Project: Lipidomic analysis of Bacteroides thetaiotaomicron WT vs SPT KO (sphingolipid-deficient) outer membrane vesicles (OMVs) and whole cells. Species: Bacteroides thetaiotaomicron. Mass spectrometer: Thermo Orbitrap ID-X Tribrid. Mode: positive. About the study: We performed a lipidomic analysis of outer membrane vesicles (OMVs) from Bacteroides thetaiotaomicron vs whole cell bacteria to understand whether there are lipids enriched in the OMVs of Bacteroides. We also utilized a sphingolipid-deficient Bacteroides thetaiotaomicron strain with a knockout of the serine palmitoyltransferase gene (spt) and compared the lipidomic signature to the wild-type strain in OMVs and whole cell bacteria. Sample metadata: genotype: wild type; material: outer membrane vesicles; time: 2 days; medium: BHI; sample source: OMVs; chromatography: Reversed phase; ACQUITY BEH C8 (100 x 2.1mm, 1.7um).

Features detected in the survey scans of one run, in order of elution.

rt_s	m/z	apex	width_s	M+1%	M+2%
223	752.370	1.1e5	2	33	-
223	236.201	9.7e4	2	-	-
223	455.225	8.6e4	3	-	-
224	300.290	1.2e5	4	-	-
224	235.169	8.6e4	3	-	-
224	453.188	3.7e5	2	-	-
224	484.348	2.4e5	3	-	-
224	339.154	1.9e5	2	-	-
224	370.332	1.9e5	3	36	-
224	254.212	1.7e5	3	-	-
224	706.328	1.4e5	2	-	-
224	237.185	1.1e5	3	-	-
224	432.895	9.4e4	3	-	-
224	386.326	7.6e4	3	-	-
224	476.307	7.2e4	3	-	-
224	246.944	7.0e4	9	-	-
224	258.206	6.7e4	3	-	-
224	488.301	4.0e5	2	-	-
224	279.123	3.3e5	2	-	-
224	867.371	3.1e5	1	-	-
224	478.301	2.0e5	3	-	-
224	572.400	1.8e5	2	-	-
224	443.264	1.7e5	3	-	-
224	454.851	1.6e5	2	-	-
224	286.274	1.3e5	2	-	-
224	474.884	1.3e5	3	-	-
224	241.180	1.2e5	2	-	-
224	259.190	1.2e5	2	-	-
224	302.938	1.1e5	104	-	-
224	270.921	1.1e5	6	-	-
224	282.905	9.6e4	2	-	-
224	234.950	8.9e4	31	-	-
224	207.138	8.8e4	2	-	-
224	496.898	8.6e4	53	-	-
225	466.175	3.0e5	2	-	-
225	338.909	2.2e5	16	-	-
225	273.206	1.8e5	2	-	-
225	514.316	1.5e5	2	-	-
225	263.128	1.4e5	2	-	-
225	346.908	1.2e5	3	-	-
225	456.353	1.1e5	2	-	-
225	316.953	1.1e5	2	-	-
225	488.900	1.0e5	3	-	-
225	429.281	9.7e4	3	-	-
225	288.922	8.8e4	23	-	-
225	515.320	8.7e4	2	-	-
225	412.328	7.8e4	4	-	-
225	349.093	1.4e5	4	-	-
225	362.327	1.2e5	2	-	-
225	911.431	8.4e4	3	-	-
225	228.269	7.4e4	2	-	-
225	608.327	7.3e4	2	-	-
225	256.263	6.5e4	3	-	-
225	585.252	1.6e5	2	-	-
225	451.164	6.9e4	2	-	-
225	335.221	6.2e4	3	-	-
226	450.379	3.1e5	2	23	-
226	256.300	1.1e5	2	-	-
226	580.296	9.7e4	2	-	-
226	838.407	8.0e4	2	-	-
226	371.076	7.6e4	4	-	-
226	287.123	7.4e4	3	-	-
226	250.178	5.6e4	4	-	-
226	353.230	3.4e5	2	24	-
226	538.432	3.2e5	2	29	-
226	225.149	2.3e5	5	12	-
226	243.159	2.0e5	4	-	-
226	362.233	1.4e5	2	-	-
226	309.170	1.1e5	2	-	-
226	253.180	1.1e5	3	-	-
226	396.296	7.2e4	4	-	-
226	564.375	6.5e4	2	-	-
226	363.109	5.9e4	4	-	-
226	435.214	5.8e4	2	-	-
226	313.132	5.7e4	4	-	-
226	351.274	5.3e4	2	-	-
227	582.458	2.6e5	2	35	-
227	381.225	2.5e5	4	-	-
227	265.141	1.4e5	5	-	-
227	313.237	1.2e5	2	-	-
227	268.225	1.2e5	2	-	-
227	246.243	1.1e5	2	-	-
227	680.349	7.0e4	2	-	-
227	766.386	6.5e4	5	45	-
227	608.401	6.4e4	2	-	-
227	359.243	6.2e4	2	-	-
227	228.232	5.0e4	3	-	-
227	432.368	3.5e5	3	23	-
227	254.211	2.6e5	2	-	-
227	543.260	2.4e5	2	55	-
227	1068.486	2.0e5	2	64	27
227	626.484	1.8e5	2	34	-
227	670.510	1.1e5	2	32	-
227	534.747	8.9e4	2	59	-
227	294.204	6.4e4	2	-	-
227	652.427	6.0e4	2	-	-
227	279.138	5.8e4	2	-	-
227	714.537	5.6e4	2	-	-
227	468.317	5.2e4	2	-	-
227	516.208	3.5e5	4	30	-
227	296.220	1.3e5	2	-	-
227	483.220	9.9e4	3	-	-
228	276.196	2.0e5	4	-	-
228	846.442	2.0e5	2	60	-
228	694.365	9.3e4	2	-	-
228	435.236	7.9e4	2	-	-
228	378.321	6.7e4	2	-	-
228	271.274	6.1e4	2	-	-
228	328.228	5.8e4	2	-	-
228	792.365	5.7e4	2	-	-
228	474.306	5.5e4	3	-	-
228	596.437	3.4e5	2	29	-
228	256.227	2.5e5	2	-	-
228	388.342	2.4e5	2	27	-
228	316.285	2.3e5	2	28	-
228	362.327	2.1e5	2	-	-
228	422.348	1.9e5	2	-	-
228	640.463	1.5e5	2	24	-
228	518.332	1.5e5	2	-	-
228	996.464	1.4e5	2	47	-
228	385.050	9.5e4	4	-	-
228	443.206	8.9e4	2	-	-
228	612.374	8.7e4	2	-	-
228	684.489	7.8e4	2	-	-
228	387.047	7.8e4	4	-	-
228	270.279	7.0e4	2	-	-
229	466.374	4.0e5	2	31	-
229	310.235	3.5e5	2	20	-
229	700.427	2.1e5	2	39	-
229	606.385	1.8e5	2	-	-
229	656.400	1.7e5	2	-	-
229	630.442	1.4e5	3	-	-
229	562.359	1.4e5	3	28	-
229	482.882	1.3e5	57	-	-
229	650.411	1.3e5	2	29	-
229	694.437	1.2e5	3	31	-
229	237.185	1.0e5	3	-	-
229	278.209	1.0e5	2	-	-
229	290.269	8.8e4	2	-	-
229	420.912	8.6e4	38	-	-
229	600.426	7.6e4	2	-	-
229	357.225	7.6e4	3	-	-
229	924.443	7.5e4	2	-	-
229	306.204	6.1e4	6	-	-
229	620.364	5.4e4	3	-	-
229	428.910	5.4e4	8	-	-
229	497.272	5.1e4	4	-	-
229	554.426	3.8e5	2	24	-
229	598.452	2.3e5	2	33	-
229	628.184	1.6e5	2	27	-
229	642.479	1.5e5	2	38	-
229	738.464	8.7e4	2	43	-
229	415.246	6.4e4	2	-	-
229	257.211	6.3e4	2	-	-
229	511.251	3.1e5	3	26	-
229	554.274	2.6e5	2	32	-
229	506.296	1.6e5	4	25	-
229	542.390	1.1e5	4	37	-
229	577.765	1.1e5	2	55	-
229	686.505	8.1e4	2	58	-
229	1154.521	5.7e4	2	87	-
229	645.401	5.6e4	2	-	-
230	230.248	4.0e5	2	-	-
230	367.246	1.7e5	2	-	-
230	354.298	1.7e5	3	24	-
230	322.235	1.0e5	3	-	-
230	608.291	8.9e4	2	-	-
230	613.247	8.0e4	2	24	-
230	482.332	5.2e4	2	-	-
230	301.285	2.3e5	2	-	-
230	240.232	1.4e5	2	-	-
230	415.139	1.3e5	2	22	-
230	387.108	9.0e4	2	-	-
230	401.123	7.0e4	2	-	-
230	550.268	6.2e4	2	57	-
230	235.096	5.4e4	2	-	-
231	344.316	3.0e5	2	26	-
231	366.298	2.5e5	2	-	-
231	270.315	1.1e5	2	-	-
231	343.209	1.0e5	2	-	-
231	568.405	6.4e4	2	-	-
231	479.110	5.2e4	2	-	-
231	349.060	2.0e5	2	-	-
231	338.267	1.0e5	3	-	-
231	480.296	9.0e4	2	-	-
231	524.379	6.7e4	3	-	-
231	568.348	3.4e5	2	35	-
231	295.227	3.1e5	3	16	-
231	524.322	2.0e5	2	-	-
231	404.264	1.9e5	2	24	-
231	341.232	1.8e5	2	30	-
231	277.216	1.2e5	2	-	-
231	658.467	1.2e5	2	-	-
231	620.783	1.0e5	2	75	-
231	415.195	9.9e4	3	-	-
231	229.180	8.8e4	3	-	-
231	324.952	6.8e4	14	-	-
231	378.924	6.5e4	15	-	-
231	357.238	6.0e4	2	-	-
231	446.911	5.9e4	6	-	-
231	429.249	5.2e4	2	-	-
231	437.216	5.1e4	6	-	-
232	242.248	3.5e5	2	-	-
232	447.283	2.5e5	2	47	-
232	646.444	2.1e5	2	-	-
232	964.584	1.7e5	2	58	-
232	325.212	1.6e5	2	-	-
232	696.445	1.5e5	2	44	-
232	270.279	1.5e5	2	-	-
232	425.270	1.1e5	2	-	-
232	557.349	3.8e5	2	44	-
232	256.264	3.1e5	2	19	-
232	331.131	3.1e5	2	18	-
232	920.558	2.9e5	2	46	21
232	579.362	2.4e5	2	49	-
232	350.305	2.1e5	3	22	-
232	1008.610	1.7e5	2	47	-
232	429.227	1.6e5	2	-	-
232	668.426	1.4e5	2	-	-
232	425.149	1.3e5	2	-	-
232	623.388	1.2e5	2	58	-
232	404.220	1.2e5	2	-	-
232	818.424	8.1e4	1	-	-
232	460.783	7.2e4	2	-	-
232	526.359	6.2e4	3	-	-
232	1052.637	5.7e4	3	67	-
233	601.375	1.8e5	2	72	-
233	593.286	1.6e5	2	49	-
233	437.176	1.0e5	4	-	-
233	258.279	1.0e5	2	-	-
233	415.190	8.5e4	2	-	-
233	437.179	8.2e4	5	-	-
233	534.364	7.1e4	2	-	-
233	490.338	5.4e4	2	-	-
233	447.915	2.5e5	2	-	-
233	449.912	2.3e5	2	17	43
233	508.385	2.1e5	2	22	-
233	438.876	1.6e5	2	-	-
233	445.918	1.5e5	2	-	-
233	468.844	1.3e5	2	-	-
233	578.390	8.3e4	2	-	-
233	361.154	7.6e4	2	-	-
233	867.075	7.3e4	2	-	-
233	514.841	7.0e4	2	-	-
233	499.164	6.5e4	3	-	-
233	878.758	6.4e4	2	-	-
233	208.953	6.2e4	2	-	-
233	521.146	5.8e4	2	-	-
233	869.072	5.4e4	3	-	-
233	323.306	5.3e4	2	-	-
233	210.950	5.1e4	2	-	-
233	886.746	3.6e5	2	21	51
233	880.755	2.6e5	2	22	-
233	324.913	1.3e5	2	-	-
233	342.300	1.3e5	2	-	-
233	270.206	1.2e5	5	-	-
233	374.363	1.2e5	3	31	-
233	470.841	1.2e5	3	-	-
233	622.416	8.9e4	2	-	-
233	395.363	8.8e4	2	29	-
233	890.740	7.2e4	2	-	-
233	460.859	6.3e4	2	-	-
233	432.868	6.2e4	2	-	-
233	466.847	6.2e4	2	-	-
233	666.443	6.0e4	2	-	-
233	299.201	5.0e4	3	-	-
234	376.306	3.5e5	2	21	-
234	234.162	7.7e4	2	-	-
234	241.216	6.4e4	3	-	-
234	534.291	1.5e5	2	25	-
234	539.247	1.3e5	2	26	-
234	365.290	3.1e5	3	21	-
234	257.175	1.5e5	4	-	-
234	338.267	9.7e4	3	21	-
234	279.157	5.6e4	4	-	-
234	300.326	5.6e4	2	-	-
235	378.322	2.7e5	2	21	-
235	268.264	2.6e5	2	16	-
235	296.222	1.6e5	2	-	-
235	636.305	1.4e5	2	73	-
235	688.484	1.0e5	3	24	-
235	600.432	7.7e4	4	31	-
235	732.511	7.0e4	3	61	-
235	239.164	6.5e4	5	-	-
235	287.201	5.8e4	3	-	-
235	424.304	5.7e4	2	-	-
236	391.165	2.0e5	2	19	-
236	313.120	1.1e5	2	-	-
236	510.308	2.6e5	2	32	-
236	465.286	1.2e5	2	-	-
236	443.183	1.2e5	2	-	-
236	414.228	5.5e4	2	-	-
236	465.165	5.5e4	2	-	-
236	600.294	5.1e4	2	86	-
236	399.272	5.0e4	3	-	-
236	336.251	9.2e4	2	-	-
236	423.258	8.2e4	2	-	-
236	227.248	8.0e4	2	-	-
236	289.177	7.1e4	2	-	-
236	497.236	7.1e4	4	-	-
236	308.220	5.7e4	2	-	-
236	271.227	5.4e4	2	-	-
236	286.238	5.1e4	2	-	-
237	277.180	3.6e5	2	19	-
237	291.195	2.0e5	2	24	-
237	305.220	8.7e4	4	-	-
237	369.261	6.3e4	2	-	-
237	251.248	5.5e4	2	-	-
237	367.246	1.9e5	2	23	-
237	679.323	1.6e5	2	50	-
237	492.281	1.1e5	3	-	-
237	395.241	9.1e4	5	-	-
237	594.161	7.7e4	2	-	-
238	344.256	2.6e5	2	18	-
238	322.274	2.3e5	2	21	-
238	341.094	9.4e4	2	-	-
238	344.316	5.9e4	2	-	-
238	413.288	2.8e5	2	26	-
238	314.305	2.6e5	4	20	-
238	468.867	1.5e5	14	-	-
238	326.305	9.7e4	4	-	-
238	297.204	6.6e4	3	-	-
238	256.906	5.8e4	28	-	-
238	265.215	5.6e4	4	-	-
238	256.300	3.4e5	2	23	-
238	303.304	2.4e5	3	-	-
238	293.209	1.8e5	4	19	-
238	414.895	1.6e5	14	-	-
238	352.925	1.2e5	33	-	-
238	406.896	1.1e5	13	-	-
238	259.165	1.1e5	2	-	-
238	335.125	1.1e5	2	-	-
238	284.295	1.0e5	3	-	-
238	488.228	8.1e4	2	-	-
238	536.854	6.6e4	12	-	-
238	643.312	6.2e4	2	97	-
238	476.307	5.9e4	6	-	-
238	478.839	5.9e4	4	-	-
238	518.854	5.8e4	9	-	-
238	433.296	5.5e4	2	-	-
238	630.479	5.4e4	6	-	-
238	433.177	5.3e4	2	-	-
238	269.211	5.2e4	2	-	-
238	317.211	5.2e4	3	-	-
238	716.479	5.2e4	3	-	-
239	407.183	2.1e5	2	-	-
239	281.051	9.2e4	2	-	-
239	440.237	6.8e4	2	-	-
239	418.255	5.6e4	2	-	-
239	297.242	5.4e4	6	-	-
239	224.063	5.2e4	2	-	-
239	279.232	5.1e4	10	-	-
239	482.369	5.1e4	3	-	-
239	223.064	3.5e5	2	-	-
239	297.083	1.4e5	2	-	-
239	405.159	1.3e5	2	-	-
239	297.046	1.3e5	2	-	-
239	299.062	9.5e4	2	-	-
239	257.033	8.1e4	2	-	-
239	255.054	6.5e4	2	-	-
239	241.038	6.0e4	2	-	-
240	311.126	3.8e5	2	12	-
240	355.368	2.5e5	2	26	-
240	339.373	2.5e5	3	24	-
240	441.084	1.6e5	2	-	-
240	593.247	1.4e5	2	-	-
240	722.341	1.1e5	2	64	-
240	442.286	7.7e4	5	-	-
240	523.087	7.7e4	2	-	-
240	503.055	7.6e4	2	-	-
240	545.043	7.5e4	2	-	-
240	310.235	6.9e4	2	-	-
240	559.059	6.8e4	2	-	-
240	435.067	6.4e4	2	-	-
240	323.120	6.1e4	2	-	-
240	539.026	5.5e4	2	-	-
240	621.029	5.4e4	2	-	-
240	522.238	3.3e5	2	21	-
240	373.097	3.0e5	2	12	-
240	337.136	2.4e5	2	13	-
240	527.193	2.1e5	2	24	-
240	563.265	2.0e5	2	-	-
240	306.204	1.9e5	5	18	-
240	387.113	1.7e5	2	14	-
240	393.087	1.4e5	2	-	-
240	364.147	1.3e5	2	-	-
240	376.306	1.1e5	4	23	-
240	451.165	1.1e5	2	-	-
240	588.291	1.1e5	2	-	-
240	517.070	1.1e5	2	-	-
240	455.100	1.1e5	2	-	-
240	466.175	7.9e4	2	-	-
240	404.337	6.7e4	3	-	-
240	583.233	5.9e4	2	-	-
240	318.240	5.9e4	4	-	-
240	531.086	5.9e4	2	-	-
240	746.526	5.3e4	4	-	-
240	365.131	5.3e4	2	-	-
240	288.253	5.1e4	2	-	-
240	525.180	3.9e5	2	24	-
